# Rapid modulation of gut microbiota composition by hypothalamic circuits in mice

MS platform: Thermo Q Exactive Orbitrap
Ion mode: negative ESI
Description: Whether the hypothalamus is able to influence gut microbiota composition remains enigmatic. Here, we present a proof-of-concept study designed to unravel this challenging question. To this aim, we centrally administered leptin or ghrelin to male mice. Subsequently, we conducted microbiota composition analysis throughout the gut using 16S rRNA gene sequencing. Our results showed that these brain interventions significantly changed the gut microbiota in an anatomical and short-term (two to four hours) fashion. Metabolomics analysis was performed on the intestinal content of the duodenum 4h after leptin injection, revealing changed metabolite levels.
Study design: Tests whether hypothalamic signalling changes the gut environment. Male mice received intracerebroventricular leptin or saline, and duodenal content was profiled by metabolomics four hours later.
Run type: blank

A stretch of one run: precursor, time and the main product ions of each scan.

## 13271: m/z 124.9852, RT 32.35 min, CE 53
61.9883   100% | 66.9883   2% |
94.9326   3% | 96.9612   5%

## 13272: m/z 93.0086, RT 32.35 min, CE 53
64.0068   22% | 65.0145   93% |
65.9986   31% | 69.9748   17% |
93.0105   100%

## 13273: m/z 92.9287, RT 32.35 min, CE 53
50.9836   23% | 64.0068   31% |
65.0148   100% | 65.9987   49% |
81.0176   22% | 90.9473   28% |
92.9292   92%

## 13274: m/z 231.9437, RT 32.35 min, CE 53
61.9883   100% | 91.9907   8% |
99.9269   12% | 146.8562   4% |
214.9434   4%

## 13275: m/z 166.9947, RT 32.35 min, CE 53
60.6743   14% | 68.9958   100% |
73.8617   15% | 83.6561   22% |
91.9916   19% | 157.8500   19%

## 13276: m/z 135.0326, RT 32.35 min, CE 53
65.0146   48% | 77.9300   16% |
92.0261   100% | 99.9270   27% |
135.0327   50%

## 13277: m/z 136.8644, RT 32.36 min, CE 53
65.9986   27% | 79.9577   24% |
91.9896   43% | 91.9948   16% |
115.9816   20% | 136.8642   100%

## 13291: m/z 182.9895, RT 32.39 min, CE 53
68.9959   100% | 112.9871   26%

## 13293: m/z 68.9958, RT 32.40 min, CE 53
53.6592   100%

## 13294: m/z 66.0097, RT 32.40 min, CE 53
53.3962   1% | 55.1610   1% |
61.9769   1% | 63.2132   1% |
66.0098   100%

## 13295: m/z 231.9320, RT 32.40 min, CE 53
51.0730   3% | 58.8948   5% |
61.9884   100% | 83.0706   6% |
91.9926   7% | 99.9271   12% |
127.0622   5% | 146.9684   7% |
180.1022   4%

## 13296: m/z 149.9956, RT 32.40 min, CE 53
79.0666   51% | 91.9882   75% |
91.9933   100%

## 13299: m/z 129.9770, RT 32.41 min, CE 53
61.9883   100% | 70.9881   10% |
91.9905   17% | 92.0874   13% |
117.8924   12%

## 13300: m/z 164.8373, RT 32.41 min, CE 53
61.9884   100% | 65.9985   36% |
90.0475   35% | 91.9930   34% |
117.8718   38% | 153.1750   33%

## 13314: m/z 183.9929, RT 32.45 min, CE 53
68.9958   100% | 69.9993   49% |
112.9871   10% | 113.9903   24%

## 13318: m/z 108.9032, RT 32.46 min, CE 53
68.7432   73% | 91.9912   100% |
92.1692   75% | 92.1759   65% |
102.8194   81% | 103.8736   65%

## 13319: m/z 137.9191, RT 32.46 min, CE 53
52.1683   10% | 61.9883   100% |
73.7180   11% | 91.9906   26% |
118.3172   15%

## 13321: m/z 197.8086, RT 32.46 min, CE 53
60.9908   27% | 61.9887   100% |
64.0623   29% | 68.9963   36% |
162.8402   73% | 187.8205   33%

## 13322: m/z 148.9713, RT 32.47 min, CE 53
61.9884   89% | 63.9475   34% |
63.9926   100% | 142.0013   41%

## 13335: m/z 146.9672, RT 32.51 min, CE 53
61.9883   100%

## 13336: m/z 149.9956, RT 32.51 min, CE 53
52.5200   13% | 58.9841   12% |
59.3953   15% | 81.7162   16% |
91.7041   14% | 93.6730   15% |
97.3125   14% | 104.2633   19% |
106.0062   62% | 149.9956   100%

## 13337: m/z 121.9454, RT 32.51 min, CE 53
53.8221   2% | 54.5040   2% |
59.8705   2% | 61.9883   100% |
104.0497   3%

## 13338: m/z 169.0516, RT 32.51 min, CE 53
60.0735   55% | 65.0657   54% |
67.9843   57% | 83.0142   92% |
85.0300   78% | 91.9901   100% |
92.9616   55% | 169.0516   94%

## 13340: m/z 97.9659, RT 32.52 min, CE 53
58.1785   27% | 58.8115   26% |
61.9885   100% | 62.4963   27% |
65.6265   29% | 78.6339   28% |
91.9907   46%

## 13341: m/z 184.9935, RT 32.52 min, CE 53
68.9958   100% | 69.9854   15% |
91.9916   20% | 119.1014   18% |
120.9420   22%

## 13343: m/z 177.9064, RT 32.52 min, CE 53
54.9082   15% | 61.3877   14% |
61.9883   100% | 73.3590   14% |
93.0425   15% | 109.5737   17% |
154.3251   21%

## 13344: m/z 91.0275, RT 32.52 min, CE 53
51.9608   78% | 52.0538   78% |
52.8948   81% | 59.0682   74% |
60.0098   85% | 63.0670   100% |
71.9406   100% | 76.0927   77% |
77.9809   87%

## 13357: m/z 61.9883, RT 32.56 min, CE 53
61.9884   100%

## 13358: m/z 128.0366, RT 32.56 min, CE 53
53.9105   10% | 91.9937   14% |
93.0998   13% | 128.0366   100%

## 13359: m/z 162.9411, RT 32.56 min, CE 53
61.9883   100% | 91.9926   3% |
98.1963   2%

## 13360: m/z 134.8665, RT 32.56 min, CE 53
51.9517   6% | 65.0147   16% |
91.9902   8% | 92.0263   33% |
99.9269   14% | 134.8667   100%

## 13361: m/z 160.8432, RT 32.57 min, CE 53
56.0600   25% | 104.9118   24% |
134.8346   27% | 160.8433   100%

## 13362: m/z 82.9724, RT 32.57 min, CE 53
53.8298   89% | 66.1951   86% |
75.0199   100%

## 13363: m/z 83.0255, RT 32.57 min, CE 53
83.0257   100%

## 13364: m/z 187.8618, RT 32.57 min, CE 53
61.9884   100% | 85.9721   15% |
91.9927   29% | 141.8695   61% |
159.8802   29% | 183.0583   17%

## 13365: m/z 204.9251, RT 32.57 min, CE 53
53.9973   7% | 59.8872   7% |
61.9884   100% | 79.9582   9% |
91.9922   15% | 100.9319   8% |
169.2189   8% | 182.9159   9%

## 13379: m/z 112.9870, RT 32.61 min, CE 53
68.9958   100% | 112.9870   3%

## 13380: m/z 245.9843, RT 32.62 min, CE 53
61.9883   100%

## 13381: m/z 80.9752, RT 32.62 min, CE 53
52.2800   73% | 53.7501   77% |
65.0521   87% | 77.8786   100%

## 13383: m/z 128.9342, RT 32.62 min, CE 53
50.2402   12% | 51.1043   12% |
51.9187   12% | 63.7798   12% |
84.9436   100% | 87.4300   13% |
91.9908   16% | 116.4186   15%

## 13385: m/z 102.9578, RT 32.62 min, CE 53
50.7560   35% | 52.4856   40% |
53.5412   45% | 57.7618   42% |
58.1238   42% | 61.9885   100% |
78.6631   46%

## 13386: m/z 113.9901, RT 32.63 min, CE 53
55.0153   41% | 68.9957   100% |
69.9993   61% | 71.0418   47%

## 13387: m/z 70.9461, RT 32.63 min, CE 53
53.4070   90% | 56.6672   100%

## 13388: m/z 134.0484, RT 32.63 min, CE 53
52.0698   34% | 92.0277   48% |
98.0931   52% | 103.0056   47% |
134.0494   100%

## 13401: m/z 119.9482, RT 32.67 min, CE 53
61.9883   100%

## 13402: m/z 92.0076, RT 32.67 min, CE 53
55.2404   76% | 67.2168   100% |
69.7870   96% | 70.6893   76% |
76.4326   85%

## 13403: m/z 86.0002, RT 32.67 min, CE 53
58.6433   5% | 67.5845   5% |
78.5652   6% | 86.0003   100%

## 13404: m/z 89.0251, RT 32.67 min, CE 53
55.3358   10% | 55.8281   9% |
60.4574   11% | 77.9705   10% |
79.9357   9% | 82.8568   8% |
89.0250   100%

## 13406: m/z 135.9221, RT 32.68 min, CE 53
61.0273   7% | 61.9884   100% |
65.0145   6% | 116.1060   6%

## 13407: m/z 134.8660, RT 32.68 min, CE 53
65.0146   19% | 66.0100   10% |
92.0263   33% | 99.9268   9% |
120.8906   6% | 122.0312   8% |
122.8412   7% | 134.8669   100%

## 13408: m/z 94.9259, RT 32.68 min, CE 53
50.9643   34% | 55.1090   33% |
65.2880   45% | 68.3792   37% |
94.9262   100%
